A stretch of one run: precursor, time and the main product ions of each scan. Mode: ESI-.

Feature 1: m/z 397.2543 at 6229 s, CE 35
moz = np.array([153.0739, 245.2704, 246.2450, 274.1026, 311.2739, 317.3865, 325.3281, 333.2299, 337.3108, 343.2968, 351.2982, 353.3233, 354.2082, 369.3846, 378.7978])
rel = np.array([8, 5, 4, 4, 6, 10, 100, 5, 5, 56, 16, 22, 16, 5, 10])

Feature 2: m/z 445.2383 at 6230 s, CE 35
moz = np.array([192.9469, 277.2826, 292.2636, 327.6614, 357.2407, 372.7334, 377.3262, 381.1666, 389.3752, 400.3954, 401.3704, 407.3696, 408.4650, 409.4073, 413.4391, 426.3239, 427.3580, 438.6826])
rel = np.array([6, 7, 7, 4, 6, 7, 6, 100, 7, 19, 19, 18, 9, 10, 8, 12, 28, 5])

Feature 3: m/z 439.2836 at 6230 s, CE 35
moz = np.array([226.9718, 240.9785, 255.2986, 257.2571, 261.0664, 267.2010, 272.0225, 290.8423, 307.3402, 312.1324, 351.2979, 353.2725, 354.1770, 355.3715, 357.1168, 365.3618, 367.3936, 369.1456, 379.1466, 384.9119, 392.4661, 394.8736, 395.8052, 397.4728, 403.3045, 407.4082, 409.4808, 411.2187, 420.7965, 421.4067, 435.3986])
rel = np.array([9, 18, 5, 8, 9, 12, 9, 7, 14, 8, 6, 5, 5, 18, 8, 10, 9, 11, 8, 10, 7, 46, 54, 4, 34, 5, 30, 62, 54, 100, 6])

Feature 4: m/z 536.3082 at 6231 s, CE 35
moz = np.array([246.0446, 247.0357, 254.0828, 264.9667, 283.0849, 301.0555, 320.3022, 377.0331, 391.1739, 393.4169, 409.0436, 409.6652, 414.2466, 447.3773, 449.4489, 451.1304, 461.5364, 463.3132, 468.3326, 473.8903, 475.7049, 486.1658, 490.1523, 492.5681, 493.4300, 500.1877, 501.7003, 508.4708, 515.1902, 517.6051, 518.7316, 519.3823, 520.2638, 521.4224, 532.1946])
rel = np.array([7, 8, 9, 6, 18, 6, 8, 9, 7, 11, 12, 9, 35, 19, 20, 21, 8, 7, 56, 6, 7, 7, 9, 32, 10, 30, 9, 25, 10, 38, 100, 71, 8, 97, 5])

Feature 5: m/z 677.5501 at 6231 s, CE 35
moz = np.array([214.8646, 281.9997, 292.7873, 302.2663, 310.2857, 335.2499, 436.2429, 442.5276, 445.8113, 446.4354, 449.3408, 451.5028, 454.3562, 455.3946, 456.0050, 469.2874, 476.6927, 478.9133, 506.3348, 512.1491, 524.7926, 533.3099, 535.4089, 578.4271, 579.5893, 593.6205, 595.4453, 597.4609, 610.5502, 620.5025, 632.1480, 634.5997, 646.4378, 651.4022, 659.9051, 663.3007])
rel = np.array([21, 16, 16, 46, 25, 47, 18, 27, 24, 18, 24, 58, 25, 17, 20, 19, 26, 28, 37, 19, 15, 42, 64, 48, 36, 17, 30, 83, 23, 22, 100, 46, 26, 20, 34, 20])

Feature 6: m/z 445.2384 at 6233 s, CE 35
moz = np.array([320.7037, 344.2993, 355.2912, 381.1259, 399.1737, 401.2965, 407.2806, 408.2813, 409.0687, 417.4857, 426.2545, 427.2834])
rel = np.array([4, 6, 7, 100, 6, 37, 11, 7, 9, 6, 4, 23])

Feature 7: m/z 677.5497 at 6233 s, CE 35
moz = np.array([349.2234, 354.3296, 362.3098, 424.7872, 436.1557, 449.4269, 453.4412, 454.3132, 465.4280, 481.1173, 493.7033, 501.2244, 505.5409, 547.3376, 548.1509, 550.6116, 559.1855, 589.3582, 591.4746, 593.0799, 605.3865, 609.5319, 613.2408, 615.6524, 617.4819, 619.7009, 622.6601, 631.0531, 631.7764, 633.4872, 639.1746, 641.6091, 642.3567, 647.4310, 659.8593, 662.4997])
rel = np.array([6, 30, 10, 16, 5, 10, 9, 9, 25, 5, 14, 7, 9, 5, 17, 11, 5, 10, 10, 53, 7, 9, 71, 50, 6, 13, 7, 12, 5, 100, 37, 66, 18, 8, 55, 8])

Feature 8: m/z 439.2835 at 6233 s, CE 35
moz = np.array([160.0190, 202.2437, 241.9886, 255.1852, 277.1821, 282.2273, 283.2173, 295.0536, 302.1945, 303.2693, 309.3853, 310.8256, 325.2505, 335.4111, 338.3216, 340.3953, 348.4232, 349.4175, 351.4268, 353.4163, 355.3706, 361.4178, 367.4231, 385.1173, 387.3905, 392.7577, 394.3456, 395.1987, 401.3249, 403.4065, 407.1093, 409.3305, 411.3861, 412.1753, 420.6574, 424.3949])
rel = np.array([9, 11, 19, 26, 21, 13, 14, 27, 8, 20, 22, 21, 9, 12, 9, 25, 12, 30, 15, 12, 16, 8, 18, 29, 12, 29, 8, 99, 11, 37, 10, 22, 12, 48, 100, 55])

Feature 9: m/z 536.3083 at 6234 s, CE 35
moz = np.array([185.9441, 189.0696, 245.9716, 267.2713, 284.0020, 284.9018, 349.3546, 351.0482, 367.1253, 390.1016, 391.3870, 399.3704, 456.4698, 462.2293, 464.3853, 468.5071, 469.2883, 473.7072, 477.5458, 480.2479, 482.4617, 489.4302, 491.5450, 492.5923, 493.3532, 494.5832, 500.5365, 504.3821, 505.9800, 508.4320, 517.5834, 518.4462, 519.4224, 520.5789, 521.5118, 530.2184])
rel = np.array([7, 8, 16, 7, 14, 10, 6, 6, 11, 6, 14, 5, 7, 10, 9, 38, 12, 33, 8, 10, 19, 10, 15, 31, 5, 4, 11, 8, 43, 17, 85, 100, 50, 12, 33, 7])

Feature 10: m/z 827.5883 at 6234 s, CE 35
moz = np.array([279.3326, 295.9711, 431.8083, 461.1841, 497.2262, 512.7947, 514.3420, 515.2904, 519.0775, 561.4765, 603.6711, 615.6804, 644.4284, 646.3487, 683.4159, 712.2541, 735.3889, 739.6880, 741.0091, 743.3411, 763.0663, 781.2969, 783.5192, 784.4866, 789.5941, 790.9787, 791.6474, 797.6097, 809.6237, 810.6877])
rel = np.array([87, 6, 8, 6, 11, 7, 10, 16, 18, 6, 5, 5, 4, 4, 6, 4, 5, 5, 4, 5, 7, 100, 18, 6, 4, 36, 22, 6, 51, 8])

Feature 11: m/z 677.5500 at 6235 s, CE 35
moz = np.array([349.3911, 365.3367, 407.3384, 451.4598, 460.1811, 461.4316, 474.8038, 497.0375, 521.1700, 547.4836, 567.4702, 576.2988, 591.5652, 593.2537, 596.5381, 613.3538, 615.2484, 615.8979, 621.7212, 622.5552, 623.6220, 631.3241, 633.0162, 633.6455, 634.4990, 645.3146, 649.4617, 659.5617, 660.6054])
rel = np.array([5, 4, 7, 29, 11, 10, 5, 14, 17, 13, 11, 5, 22, 29, 7, 21, 69, 34, 19, 9, 7, 49, 42, 41, 6, 22, 21, 100, 6])

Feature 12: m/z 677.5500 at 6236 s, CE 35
moz = np.array([321.2995, 381.2784, 409.4340, 412.0561, 417.4525, 424.2079, 425.3666, 436.5211, 451.4038, 453.0992, 453.7629, 478.7156, 480.4626, 517.4092, 528.9662, 535.4919, 550.8687, 564.3724, 578.7504, 587.8177, 594.2166, 597.3815, 607.3179, 611.3128, 614.2035, 615.2597, 616.2001, 632.2089, 633.8950, 634.5843, 640.5535, 642.5335, 643.2425, 647.4819, 660.2364, 661.4251])
rel = np.array([13, 33, 16, 34, 28, 30, 23, 96, 41, 24, 20, 38, 26, 15, 14, 62, 13, 15, 16, 16, 29, 49, 19, 19, 19, 13, 100, 56, 28, 59, 21, 68, 26, 65, 55, 42])

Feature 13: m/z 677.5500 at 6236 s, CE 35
moz = np.array([262.8565, 270.9846, 282.2679, 291.1393, 293.2752, 295.3390, 319.0626, 381.2337, 417.4781, 428.2355, 435.4492, 458.2433, 524.1864, 555.5551, 558.7194, 571.8308, 577.5152, 598.6093, 599.5871, 601.7449, 606.3660, 616.6978, 617.7294, 618.6772, 625.7148, 635.2359, 636.2213, 641.0270, 643.7271, 647.7298, 648.7980, 660.6877, 661.6422, 662.6680, 663.9134, 664.6901])
rel = np.array([7, 30, 5, 5, 8, 9, 4, 100, 11, 5, 7, 7, 16, 6, 4, 6, 5, 9, 16, 9, 7, 7, 15, 12, 13, 66, 11, 10, 6, 7, 24, 6, 50, 14, 21, 28])

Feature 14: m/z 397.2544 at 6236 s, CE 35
moz = np.array([247.2671, 283.1955, 313.2761, 335.2690, 339.1251, 343.3812, 351.3472, 353.3740, 354.1650, 361.3175, 369.3391, 377.1237, 379.2545])
rel = np.array([5, 4, 18, 13, 6, 100, 37, 33, 15, 11, 13, 6, 41])

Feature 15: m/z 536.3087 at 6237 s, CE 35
moz = np.array([180.9727, 199.0454, 220.8659, 244.0519, 280.1465, 283.2103, 301.3138, 311.9855, 361.3846, 382.2689, 393.4791, 421.2867, 435.4487, 437.2360, 451.3061, 452.3425, 464.8843, 468.4281, 475.8895, 479.8599, 490.4238, 491.5613, 492.5474, 493.2390, 496.8420, 498.1379, 500.3526, 507.8661, 514.9942, 517.4806, 518.4814, 519.3295, 520.4498, 521.3501, 529.6198])
rel = np.array([11, 5, 9, 5, 10, 5, 10, 10, 6, 4, 6, 26, 13, 17, 34, 4, 4, 82, 5, 21, 23, 28, 9, 7, 16, 5, 14, 6, 11, 95, 65, 8, 20, 100, 6])

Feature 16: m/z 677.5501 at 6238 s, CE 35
moz = np.array([343.2304, 364.9130, 387.4069, 395.2029, 437.3511, 439.4036, 449.3648, 461.2209, 473.2675, 479.4252, 487.4190, 489.6550, 533.7294, 556.2773, 558.8638, 561.4947, 564.7597, 572.4950, 575.5455, 585.3147, 592.7513, 595.3909, 601.6875, 608.6440, 609.2778, 613.0777, 615.8091, 616.8583, 623.4125, 631.1693, 633.4260, 634.3989, 641.1417, 645.4640, 659.5460, 660.7171])
rel = np.array([11, 23, 12, 11, 19, 11, 28, 9, 12, 15, 13, 8, 11, 24, 11, 8, 23, 17, 12, 9, 17, 8, 11, 10, 11, 33, 53, 9, 22, 28, 48, 20, 12, 21, 100, 12])

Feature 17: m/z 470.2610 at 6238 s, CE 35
moz = np.array([406.3441, 426.2265, 434.3166, 437.1702, 451.4116, 452.2908, 453.2222])
rel = np.array([6, 100, 9, 5, 47, 26, 8])

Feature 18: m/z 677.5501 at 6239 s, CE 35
moz = np.array([266.9456, 381.2245, 407.9365, 411.4169, 425.7513, 453.7200, 506.3720, 532.6293, 544.4033, 550.4496, 557.9724, 560.3504, 575.6145, 579.4478, 580.7637, 583.2267, 590.6330, 594.0414, 597.1154, 602.5870, 612.7187, 614.0339, 615.2850, 616.5799, 621.5311, 622.4270, 632.2878, 634.3795, 642.2018, 646.5012, 647.5834, 649.6259, 659.9440, 660.7067, 662.6020, 664.3584])
rel = np.array([12, 11, 19, 7, 7, 13, 7, 7, 17, 12, 6, 24, 15, 21, 11, 13, 23, 26, 28, 8, 9, 25, 7, 40, 22, 14, 61, 17, 30, 6, 100, 20, 31, 26, 14, 16])

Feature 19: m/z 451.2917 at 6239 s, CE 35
moz = np.array([405.3412, 433.3564])
rel = np.array([100, 4])

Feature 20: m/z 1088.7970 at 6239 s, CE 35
moz = np.array([359.1820, 511.8826, 537.5108, 586.5671, 611.2804, 712.7678, 758.5998, 759.4564, 807.8777, 836.1044, 879.1877, 1016.8903, 1042.9564, 1043.6277, 1044.2708, 1072.0234, 1074.1033, 1075.8743, 1086.8275])
rel = np.array([11, 7, 9, 11, 16, 10, 21, 10, 13, 4, 5, 10, 100, 73, 12, 10, 5, 11, 4])

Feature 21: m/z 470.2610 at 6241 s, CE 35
moz = np.array([407.7462, 425.3881, 426.3014, 437.1337, 438.4370, 450.8076, 451.4543, 452.2662, 453.5473, 456.3678])
rel = np.array([5, 18, 100, 5, 4, 8, 30, 14, 5, 4])

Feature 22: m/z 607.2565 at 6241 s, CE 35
moz = np.array([487.4730, 503.3874, 519.4228, 531.3647, 535.3369, 545.3305, 553.6789, 561.5752, 562.7794, 563.3955, 565.2778, 575.2921, 589.0815, 589.8032])
rel = np.array([31, 6, 22, 55, 4, 11, 7, 5, 18, 28, 5, 100, 10, 6])

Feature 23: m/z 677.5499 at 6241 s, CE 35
moz = np.array([307.0380, 318.1396, 319.3264, 366.4274, 367.3030, 381.2709, 388.8981, 408.1156, 425.3115, 495.3412, 509.1173, 509.7490, 550.5949, 557.6750, 575.5660, 583.5123, 594.2321, 595.6099, 598.3433, 603.8244, 605.3514, 607.6284, 617.9624, 619.8594, 624.8279, 633.2255, 634.8381, 643.6695, 647.4671, 648.3883, 649.2309, 660.6263, 661.4992, 662.4318, 664.3265, 665.4152])
rel = np.array([8, 7, 5, 16, 6, 100, 6, 11, 8, 6, 17, 11, 11, 6, 11, 6, 9, 6, 8, 7, 8, 6, 19, 9, 7, 14, 6, 14, 50, 8, 7, 14, 82, 15, 15, 12])

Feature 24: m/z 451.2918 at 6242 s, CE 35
moz = np.array([405.4057, 415.2692, 433.3362])
rel = np.array([100, 6, 7])

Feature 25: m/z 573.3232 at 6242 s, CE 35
moz = np.array([245.2339, 376.4617, 519.5623, 520.4623, 521.5403, 531.4609, 547.1076, 557.4088])
rel = np.array([6, 5, 100, 7, 79, 45, 6, 19])

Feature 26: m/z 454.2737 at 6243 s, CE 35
moz = np.array([408.4394])
rel = np.array([100])

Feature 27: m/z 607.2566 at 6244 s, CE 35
moz = np.array([487.4051, 519.3508, 531.3013, 545.6118, 562.2662, 563.4937, 575.1874, 589.3796])
rel = np.array([23, 12, 46, 5, 7, 23, 100, 13])

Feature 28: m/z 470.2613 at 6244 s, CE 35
moz = np.array([426.3305, 439.7162, 452.3884, 453.4399, 455.6673, 456.5331])
rel = np.array([100, 5, 27, 5, 6, 6])

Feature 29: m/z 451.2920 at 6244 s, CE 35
moz = np.array([405.3757, 433.3972])
rel = np.array([100, 5])

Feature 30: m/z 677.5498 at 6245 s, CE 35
moz = np.array([315.1592, 348.9946, 352.0506, 366.2740, 367.4278, 381.2307, 399.4368, 425.4436, 462.2235, 472.3986, 483.3331, 497.7006, 547.7181, 561.3479, 579.3988, 580.6036, 588.9056, 591.4998, 594.3312, 596.2188, 615.8633, 617.0392, 617.7187, 619.4804, 621.1644, 625.4692, 633.2773, 633.9096, 635.5176, 640.2856, 643.6133, 644.2520, 647.6869, 661.5357, 662.6210, 664.4771])
rel = np.array([20, 17, 17, 26, 27, 77, 20, 16, 21, 14, 11, 18, 13, 26, 21, 11, 10, 34, 28, 11, 17, 67, 43, 19, 21, 38, 99, 18, 72, 14, 42, 16, 28, 100, 19, 58])

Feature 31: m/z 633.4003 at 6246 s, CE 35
moz = np.array([224.9633, 549.3685, 565.4752, 579.8347, 587.9120, 589.4446, 597.4246, 615.8028])
rel = np.array([6, 13, 8, 7, 6, 16, 100, 9])

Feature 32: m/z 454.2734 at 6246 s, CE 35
moz = np.array([408.4008, 435.8454])
rel = np.array([100, 6])

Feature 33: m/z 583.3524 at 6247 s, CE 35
moz = np.array([253.1019, 258.1166, 265.3284, 322.9184, 337.2745, 369.7440, 386.0369, 393.4590, 395.4863, 423.3738, 429.5015, 461.2583, 478.4058, 480.4861, 487.5738, 492.7132, 498.4850, 505.6555, 515.2029, 520.0397, 521.1577, 521.8201, 523.5444, 529.4749, 537.7322, 539.4808, 540.3255, 541.3774, 547.1620, 551.2500, 555.8024, 556.6119, 564.3241, 565.6432, 566.6833, 567.3956])
rel = np.array([14, 15, 24, 12, 12, 21, 12, 19, 12, 7, 24, 17, 6, 11, 31, 9, 21, 21, 27, 16, 13, 17, 33, 13, 27, 18, 19, 8, 19, 32, 35, 27, 38, 100, 26, 11])

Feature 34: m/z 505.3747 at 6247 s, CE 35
moz = np.array([459.4334, 469.3649, 487.5143])
rel = np.array([100, 5, 5])

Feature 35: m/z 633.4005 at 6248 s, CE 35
moz = np.array([224.9827, 549.3836, 579.4243, 589.7162, 596.7217, 597.4711, 615.5939])
rel = np.array([9, 7, 7, 18, 14, 100, 16])

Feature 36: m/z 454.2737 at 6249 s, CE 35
moz = np.array([408.4566, 436.0070])
rel = np.array([100, 8])

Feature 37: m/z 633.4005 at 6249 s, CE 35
moz = np.array([349.0587, 354.2174, 408.4801, 548.6932, 550.2267, 554.5783, 562.6739, 565.7024, 567.5834, 580.3536, 589.9698, 590.7117, 598.4983, 615.7027, 616.8755])
rel = np.array([5, 4, 4, 5, 16, 7, 8, 6, 6, 10, 9, 5, 100, 13, 31])

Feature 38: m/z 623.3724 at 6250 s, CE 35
moz = np.array([256.1226, 265.1168, 274.9426, 309.0474, 316.1676, 333.2374, 351.1533, 381.3372, 391.2447, 413.3888, 416.1141, 423.3401, 429.1947, 453.4055, 467.4514, 477.2242, 479.4393, 493.7397, 494.7418, 499.7745, 511.4825, 521.6085, 525.3123, 532.5114, 560.7051, 561.8604, 564.4029, 565.5137, 579.1212, 580.6131, 586.3215, 587.4133, 596.0265, 604.6347, 605.6205, 606.2554])
rel = np.array([11, 12, 10, 6, 5, 8, 26, 35, 6, 6, 13, 22, 22, 9, 25, 8, 29, 23, 16, 4, 5, 6, 8, 11, 16, 18, 9, 32, 76, 20, 8, 14, 17, 30, 100, 15])

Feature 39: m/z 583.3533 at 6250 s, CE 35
moz = np.array([176.1995, 227.0652, 228.0288, 306.1444, 326.4055, 327.0555, 339.7379, 351.4263, 376.3517, 378.0652, 385.3828, 399.1549, 423.7123, 429.5080, 444.1852, 451.7988, 456.8493, 467.8077, 480.9299, 491.1906, 497.7640, 509.1825, 521.7899, 525.3584, 529.4592, 538.8652, 539.6017, 542.7530, 543.7199, 545.2933, 552.2519, 564.8279, 565.4534, 566.2665, 568.5486, 579.2300])
rel = np.array([13, 45, 89, 61, 68, 21, 23, 22, 24, 69, 34, 26, 53, 79, 62, 26, 15, 28, 13, 46, 22, 36, 13, 67, 67, 52, 34, 15, 16, 42, 27, 100, 79, 71, 19, 28])

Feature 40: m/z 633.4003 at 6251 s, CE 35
moz = np.array([224.9570, 327.1451, 394.6656, 477.8448, 479.8372, 527.7471, 534.8923, 549.3160, 579.4517, 586.6960, 588.4778, 589.4426, 597.2900, 614.9341, 615.9135])
rel = np.array([28, 5, 4, 5, 5, 5, 6, 8, 8, 6, 4, 11, 100, 14, 8])

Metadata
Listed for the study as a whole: Petroselinum crispum, blank sample
Acquired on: LTQ-FT (Thermo Fisher Scientific)
Run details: cultivar: Paramount; organism: Petroselinum crispum; tissue: root; treatment: cultivation shelf grown, 34S labeled
Dataset: LC-MS analysis of parsley
Repository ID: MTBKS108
